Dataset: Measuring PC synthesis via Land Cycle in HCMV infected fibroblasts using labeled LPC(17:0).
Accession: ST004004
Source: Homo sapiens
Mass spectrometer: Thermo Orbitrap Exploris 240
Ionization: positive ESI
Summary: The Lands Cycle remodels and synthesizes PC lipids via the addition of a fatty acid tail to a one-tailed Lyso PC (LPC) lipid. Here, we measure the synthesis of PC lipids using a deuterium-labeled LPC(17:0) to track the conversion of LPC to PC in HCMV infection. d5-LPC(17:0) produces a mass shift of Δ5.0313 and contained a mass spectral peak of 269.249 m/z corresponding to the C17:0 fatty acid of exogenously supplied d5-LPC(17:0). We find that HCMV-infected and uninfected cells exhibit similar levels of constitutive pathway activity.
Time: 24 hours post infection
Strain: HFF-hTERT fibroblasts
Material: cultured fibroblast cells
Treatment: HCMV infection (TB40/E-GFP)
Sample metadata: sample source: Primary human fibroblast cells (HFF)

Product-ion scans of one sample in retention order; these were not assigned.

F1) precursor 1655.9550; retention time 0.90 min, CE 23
157.9969/7695
158.0182/7568
165.4291/7080
200.5395/7803
225.4850/7964
293.4915/8003
299.7197/7544
308.7369/7329
312.9083/8145
339.0621/10000
395.0415/7612
673.6523/7686
775.7720/8462
1190.2231/8838

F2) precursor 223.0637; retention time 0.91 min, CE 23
51.0578/1586
91.9860/1915
121.9306/1952
223.0634/10000

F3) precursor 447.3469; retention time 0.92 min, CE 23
56.0577/5449
72.0062/4873
127.1103/4478
142.0461/4973
163.0738/6240
280.2210/5649
371.2809/6318
429.1451/10000

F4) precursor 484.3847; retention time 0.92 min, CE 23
132.9312/9104
209.7630/10000
214.2382/8501
234.8466/8179
311.3339/7807
422.4431/9611

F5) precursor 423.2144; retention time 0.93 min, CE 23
57.9119/511
87.9666/566
94.9298/494
123.9995/602
138.9382/458
228.9595/906
228.9732/1204
320.2092/592
368.7603/538
423.2139/10000

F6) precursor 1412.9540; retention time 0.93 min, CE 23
202.0894/6416
219.9677/3723
228.9719/10000
297.3577/3645
315.1245/3582
357.6829/3435
927.5703/3833
1099.2683/3809

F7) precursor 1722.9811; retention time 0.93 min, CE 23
150.1270/3457
152.9267/3135
228.9603/10000
228.9754/4482
236.9881/3206
377.9715/3179

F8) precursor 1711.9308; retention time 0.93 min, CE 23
170.3826/2864
186.5185/2810
228.9624/10000
348.3535/2703
403.9820/3599
422.9302/3228
448.0404/3149
533.9456/2822
1182.4888/3286

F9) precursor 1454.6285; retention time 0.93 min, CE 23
182.7475/9380
191.8270/10000
203.3860/7954
286.1763/8481
543.3286/8662

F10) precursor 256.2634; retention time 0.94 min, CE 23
60.9851/65
134.9771/70
256.2634/10000

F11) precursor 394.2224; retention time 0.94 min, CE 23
62.9475/8957
104.1199/10000
171.9707/8628
230.1626/8889
267.8712/9728

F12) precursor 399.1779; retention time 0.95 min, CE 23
88.9781/322
98.9695/213
220.1067/202
285.0716/194
364.4372/222
399.1774/10000

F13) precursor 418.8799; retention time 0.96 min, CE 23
83.0565/7983
88.9780/10000
185.9346/8052
191.0450/6523

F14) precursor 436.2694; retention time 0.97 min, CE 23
75.1041/5356
179.8455/5439
180.0977/4773
228.9688/10000
237.7716/5522
287.9099/5293
292.3327/5425
320.0990/5674

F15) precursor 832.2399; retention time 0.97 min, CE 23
221.0848/688
228.9653/1423
239.0955/886
281.0517/1676
299.0622/1895
355.0696/10000
415.0356/1261
429.0894/1047
706.4156/735

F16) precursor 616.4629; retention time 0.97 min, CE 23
66.0842/3264
79.0298/3625
85.0422/3606
88.9783/4109
228.9595/10000
228.9750/4712
372.0149/3726
549.3212/4077

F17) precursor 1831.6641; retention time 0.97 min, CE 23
202.0894/10000
213.7129/6636
408.5177/6440
461.9144/6675
547.2767/6157
725.9124/6372
746.5649/6060
1499.4907/6489
1663.0475/6621

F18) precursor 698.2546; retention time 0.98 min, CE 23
88.9782/5581
90.8802/5474
120.0177/5806
239.0950/6157
369.1227/10000

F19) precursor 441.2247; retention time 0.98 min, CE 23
79.9731/324
216.9516/336
441.2244/10000

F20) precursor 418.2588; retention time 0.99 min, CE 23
119.8364/8667
198.9267/8071
228.9600/10000
228.9729/9692
266.0105/8662
363.3412/7930
381.1731/8286

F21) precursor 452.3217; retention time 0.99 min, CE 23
178.1729/9893
273.9298/10000
384.9979/8403
405.0077/9438

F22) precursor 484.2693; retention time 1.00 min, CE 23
74.0679/2000
228.9621/3562
322.9318/2345
429.3116/1956
484.2733/10000

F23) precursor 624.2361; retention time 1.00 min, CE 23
88.9782/9448
113.0333/7261
126.0358/8042
199.8190/7876
222.8551/7661
228.9694/10000
232.9743/9258
258.2046/8228
414.4775/7373
467.0955/8472
480.7896/7729

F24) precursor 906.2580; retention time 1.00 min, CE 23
152.1766/4475
203.8358/4399
355.0694/4666
429.0896/10000
854.8605/5566

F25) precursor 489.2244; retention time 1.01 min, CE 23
64.9818/490
130.0150/541
141.0311/517
202.0895/1273
262.2729/580
303.0121/526
418.9942/664
489.2253/10000

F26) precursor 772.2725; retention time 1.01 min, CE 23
80.9479/1895
105.1128/2098
180.9564/2223
185.9066/2065
202.0893/4126
228.9689/10000
295.2930/1803
464.8326/1930
569.4606/2201
624.3842/2339
669.8438/2151
703.2322/2083

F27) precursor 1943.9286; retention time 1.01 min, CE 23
151.7087/2009
171.6179/2062
202.0780/10000
203.0832/2260
251.0235/1957
297.1296/2130
466.5573/2496
676.1996/2222
877.3721/2893
1827.4691/2500

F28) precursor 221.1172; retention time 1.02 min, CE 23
90.9769/1808
127.0245/454
178.8906/575
202.0778/3284
221.1172/10000

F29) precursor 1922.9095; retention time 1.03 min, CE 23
173.1331/2078
201.3371/2151
202.0777/10000
258.0486/2092
419.9988/2415
487.5500/2091
678.2078/2095
852.8950/2372
937.7973/2103
1240.0428/2319
1792.8810/2169

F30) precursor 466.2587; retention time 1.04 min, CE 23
65.0240/1486
90.9766/1262
126.9695/1260
179.9081/1445
202.0778/10000

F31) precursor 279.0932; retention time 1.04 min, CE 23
70.9303/530
128.1374/646
131.9416/658
174.0403/585
202.0779/3904
216.9713/568
228.9713/903
244.2213/599
250.2320/615
279.0935/10000

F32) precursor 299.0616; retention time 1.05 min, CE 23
221.8089/5991
225.1283/8010
228.9695/10000
245.2482/6318

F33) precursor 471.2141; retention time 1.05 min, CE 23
169.2179/1598
176.0214/1375
202.0776/9580
228.9637/3147
263.3126/1694
405.4004/1581
471.2132/10000

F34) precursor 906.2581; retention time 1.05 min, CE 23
126.0305/2012
155.1278/1748
167.1803/1630
172.1244/1904
202.0775/10000
355.0707/2598
356.0701/2053
429.0893/2360
430.0891/2678
547.6515/2076

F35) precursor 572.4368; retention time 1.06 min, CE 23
157.0117/1532
202.0780/10000
215.0065/1450
295.1257/1504
376.4066/1490
527.8880/1381

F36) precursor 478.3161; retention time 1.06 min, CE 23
98.9151/8257
227.8139/7637
228.9691/10000
302.1448/7798
310.9873/6821

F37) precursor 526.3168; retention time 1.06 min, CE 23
56.9792/7646
58.0190/8374
192.8146/8359
228.9731/10000
306.3252/8022
387.0682/9399
466.4799/8955
514.9006/9097

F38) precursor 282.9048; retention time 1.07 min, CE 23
56.7948/8772
91.8606/8563
105.6493/7881
190.6439/10000
220.6061/9109

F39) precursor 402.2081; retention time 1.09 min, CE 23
71.0005/9092
105.0095/7656
108.8581/9775
112.1198/9517
130.0307/7842
157.9412/10000
225.7449/8848
265.8336/8452
349.7711/8452

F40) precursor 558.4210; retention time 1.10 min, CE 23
85.8978/2444
110.8485/2217
137.8414/2715
183.9876/2488
228.9651/10000
337.7233/2629
388.9344/2386
388.9677/2671
424.1073/2893
478.5319/2600
496.3329/2668

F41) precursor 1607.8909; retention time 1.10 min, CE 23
178.1635/3911
183.2810/4392
191.4099/4248
202.0893/10000
218.2274/4304
297.4987/4487
343.3188/4236
782.7183/4424
877.0563/5479
1005.0387/4277
1318.4730/5073

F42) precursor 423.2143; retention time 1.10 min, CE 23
88.9781/868
101.0652/524
121.1288/563
298.3229/498
302.6690/619
421.0197/703
423.2137/10000

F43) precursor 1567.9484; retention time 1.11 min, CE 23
152.6395/4966
174.6882/5049
198.1223/4573
202.0894/10000
228.9626/5205
246.4405/4583
291.0176/4744
295.8325/4717
359.7034/4829
367.7593/4673
515.5898/5444
901.8032/5786
1393.6300/4924
1439.2272/5029

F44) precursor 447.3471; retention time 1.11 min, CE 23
62.0446/4854
64.9436/5518
81.8751/5503
88.9776/5732
228.9585/9502
228.9727/10000

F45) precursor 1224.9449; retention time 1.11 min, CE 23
307.0836/8530
588.2786/8970
627.5890/8491
655.3980/9312
848.9943/10000

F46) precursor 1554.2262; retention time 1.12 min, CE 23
171.0303/2192
185.2375/1849
218.6178/1959
222.2099/2078
228.9660/10000
260.3026/2015
515.3698/1918
694.5204/2224
790.8260/2059
999.3032/2427
1242.5394/2422
1544.5199/2189

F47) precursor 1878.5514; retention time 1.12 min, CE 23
197.5201/7822
261.1113/7510
376.9192/7393
760.8726/7637
1307.7362/7466
1556.2234/10000

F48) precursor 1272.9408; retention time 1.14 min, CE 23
134.0983/6099
167.1790/6953
189.0990/6533
202.0894/10000
424.8663/6992
483.6956/5781
521.8442/5938
539.3789/6250
799.6817/6572
1260.4817/7051

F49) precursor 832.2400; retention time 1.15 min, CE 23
87.9127/1083
221.0848/1377
228.9634/1428
239.0946/1799
281.0510/1290
299.0615/2140
355.0699/10000
429.0886/1140
436.9641/1040
793.8978/1104

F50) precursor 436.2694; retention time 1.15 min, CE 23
93.8615/4507
142.0846/4287
176.0425/4451
202.0659/10000
219.9365/4382
228.9700/6812
317.8312/4294

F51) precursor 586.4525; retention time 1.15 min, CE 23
61.9304/9146
103.8917/10000
187.1887/9092
446.4436/9360

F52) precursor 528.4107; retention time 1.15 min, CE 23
63.0279/7974
104.9159/9907
109.9991/7861
153.0180/9561
232.0105/8198
305.9594/10000
451.7987/9473

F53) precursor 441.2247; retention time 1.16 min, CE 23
80.9116/322
126.9556/320
128.0988/338
228.9692/488
310.6819/317
352.8524/343
441.2244/10000

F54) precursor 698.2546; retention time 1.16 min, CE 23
76.0317/3994
80.9479/6001
115.0830/4275
154.1730/4878
166.9896/4167
202.0894/10000
203.0714/4268
358.1898/4399
592.6107/4990

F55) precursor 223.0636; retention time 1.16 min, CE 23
64.9438/1600
90.0448/1718
98.8525/1775
157.8259/2130
176.8069/1951
202.0895/3401
223.0635/10000

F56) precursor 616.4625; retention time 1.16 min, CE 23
88.9785/10000
133.0861/5459
155.0315/4639
182.1143/5762
228.9635/6309
269.3169/5273
284.8148/5264
404.2108/5557
559.8843/5381

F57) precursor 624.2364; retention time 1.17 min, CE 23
84.9748/7070
325.8817/8506
424.8741/8555
429.8124/8408
497.3087/9453
616.6357/10000

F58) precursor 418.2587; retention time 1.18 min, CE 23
67.9370/8345
88.9781/10000
130.9324/8149
138.1156/9575
151.0878/8501
188.0590/8823
288.9480/8516
356.2208/8101

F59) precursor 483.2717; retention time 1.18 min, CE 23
65.9228/8804
110.0684/8667
153.8456/9893
187.0815/10000
228.9642/8877
461.9848/9058
470.8702/8369

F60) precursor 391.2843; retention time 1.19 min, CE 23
87.8710/4436
116.9638/6338
122.9933/4622
184.8651/5210
198.9817/4514
202.0895/10000
222.2216/4368
374.1008/4775

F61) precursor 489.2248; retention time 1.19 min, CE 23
68.1010/686
270.2192/529
280.2280/489
283.8052/583
371.1056/665
489.2253/10000

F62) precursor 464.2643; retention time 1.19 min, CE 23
74.8952/8022
228.9678/10000
388.2200/8286
432.2164/8789

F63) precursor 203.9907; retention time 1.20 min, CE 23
48.0602/1338
74.9356/1427
203.9905/10000

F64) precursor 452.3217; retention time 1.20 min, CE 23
72.8776/9170
147.8501/9185
171.1464/7915
191.7683/7998
230.9861/9326
277.7657/8901
415.9943/10000

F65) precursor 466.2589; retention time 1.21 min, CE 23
54.1284/8521
54.8674/9033
61.5666/8745
65.6589/9131
78.2845/9321
104.1766/8896
111.5366/9385
131.1848/8970
139.2041/10000
182.2010/9561
219.3288/8691
292.7112/9033

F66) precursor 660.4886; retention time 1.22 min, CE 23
75.9987/8213
96.9464/9263
239.7744/9346
266.3124/8569
286.7668/9180
432.5106/9688
535.4689/9307
606.6607/10000

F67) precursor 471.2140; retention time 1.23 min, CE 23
64.2969/1418
96.5051/1410
96.8061/1381
107.7803/1345
140.4026/1256
249.3738/1371
253.3393/1489
327.0269/1294
350.5448/1236
397.1365/1350
471.2130/10000

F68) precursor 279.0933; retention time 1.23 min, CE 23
103.8836/532
216.0236/526
228.9687/577
279.0930/10000

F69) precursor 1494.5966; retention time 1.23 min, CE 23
185.8170/7163
629.7029/7515
822.3954/7124
991.9506/6895
1210.4219/10000

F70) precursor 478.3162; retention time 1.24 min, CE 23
62.6659/5527
64.4095/5288
69.7505/4678
69.8548/4404
72.6622/4880
96.7445/4575
105.6076/4780
115.8435/4868
147.3277/5654
163.7007/4871
187.5778/5010
228.9568/5342
228.9707/10000
251.4267/5488

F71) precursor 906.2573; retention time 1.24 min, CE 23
193.1559/4456
202.0893/8433
355.0702/8813
414.4635/5508
429.0890/10000
548.2858/5283
559.4221/4314

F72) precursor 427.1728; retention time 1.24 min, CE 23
68.9290/1716
76.8833/1893
133.9771/1639
150.0589/1862
152.1325/1814
228.9657/2881
245.8097/1604
267.1800/2111
305.7861/1809
411.9412/1893
427.1712/10000

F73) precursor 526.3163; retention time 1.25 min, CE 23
70.8978/9604
161.0583/8950
179.9689/8848
301.3338/9707
309.2238/8496
320.2125/8145
323.8814/9785
462.0681/10000

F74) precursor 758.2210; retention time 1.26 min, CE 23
149.0451/1637
167.0554/1142
221.0849/2186
239.0953/2118
281.0504/4956
295.1032/1375
299.0617/10000
341.0185/1761
355.0689/4746
359.0293/4258
415.0366/5205
429.0891/7144
503.1079/6440
758.2251/1201

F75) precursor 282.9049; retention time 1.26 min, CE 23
65.0093/8721
67.5925/10000
72.7225/9058
88.9781/9360
89.7425/9023
120.7151/8494
150.5542/8308

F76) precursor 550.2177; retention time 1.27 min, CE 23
63.0496/7920
79.9499/8389
225.0893/9224
229.7642/9512
519.0655/10000

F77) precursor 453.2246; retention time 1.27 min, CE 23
81.0398/2063
82.0776/2009
103.8524/2013
135.8437/2446
144.8638/2236
202.0894/4314
228.9663/10000
240.1485/2031
285.3228/2217
296.8611/2386
336.9802/2079
415.1920/2148
445.8834/2477
453.2239/9131

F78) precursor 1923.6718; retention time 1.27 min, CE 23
199.0864/1820
202.0776/10000
203.0815/1904
234.5476/1865
284.8907/2185
366.3640/2115
498.3270/2046
630.0421/1921
647.0303/1824
797.1760/2012
844.9855/2289
1010.8164/1818
1022.5748/2068
1061.3398/1964

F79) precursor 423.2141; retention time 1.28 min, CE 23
99.1123/434
117.8352/422
202.0778/2874
290.8123/468
423.2136/10000

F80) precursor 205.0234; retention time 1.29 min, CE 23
88.9781/1475
89.9804/692
158.1478/832
202.0778/4644
205.0234/10000

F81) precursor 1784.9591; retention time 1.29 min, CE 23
202.0779/10000
368.2419/1766
656.6510/2030
766.0809/1945

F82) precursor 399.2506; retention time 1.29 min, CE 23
78.8930/1773
113.0483/1460
128.0634/1900
202.0773/10000
203.0812/1714
208.1510/1618
280.7492/1735

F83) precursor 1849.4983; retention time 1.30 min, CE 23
156.6653/2249
160.3457/2812
171.3980/2637
172.2622/2317
202.0782/10000
206.4549/3013
332.5933/2876
683.3708/2749
781.8746/2900
865.0129/2676
921.8673/2477
1843.9987/3091

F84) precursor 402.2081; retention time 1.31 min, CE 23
153.9305/1383
202.0777/10000
228.9576/3416
228.9721/4221
238.9932/1351
259.0475/1614
259.0745/1421
364.8805/1655

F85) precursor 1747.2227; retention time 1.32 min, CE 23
165.8535/2130
202.0778/10000
266.8240/2241
311.9963/2495
840.8324/2534
857.1713/2052

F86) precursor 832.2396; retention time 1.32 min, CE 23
94.8823/833
113.1417/1056
150.8096/824
160.9883/1037
221.0846/2057
225.0441/922
239.0950/2224
281.0513/1620
299.0613/2871
355.0701/10000
359.0279/1204
415.0372/1849
429.0897/1829
825.3936/932

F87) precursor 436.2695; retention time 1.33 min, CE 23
141.0826/8032
211.8282/8140
224.2377/7676
377.2703/10000
426.1525/8867

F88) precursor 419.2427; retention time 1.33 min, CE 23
50.9539/7041
51.0523/7344
53.9015/6392
56.9317/6606
60.9734/6421
89.0253/6753
90.8665/6597
140.1693/7100
155.1169/8789
182.1445/10000
190.8001/8418
307.6688/7119

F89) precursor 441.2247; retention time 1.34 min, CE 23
150.0434/409
228.9696/701
236.0666/445
249.7515/448
441.2244/10000

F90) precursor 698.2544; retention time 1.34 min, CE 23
74.7591/8633
80.9477/10000
147.3200/9331
201.0696/9360
688.1458/9106

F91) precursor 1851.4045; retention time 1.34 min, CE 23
153.2620/4668
202.0893/10000
382.4934/5078
393.2425/4875
496.3871/5488
565.2805/5288
576.0745/5645
583.8575/4856
680.8344/5439
1584.3225/6064
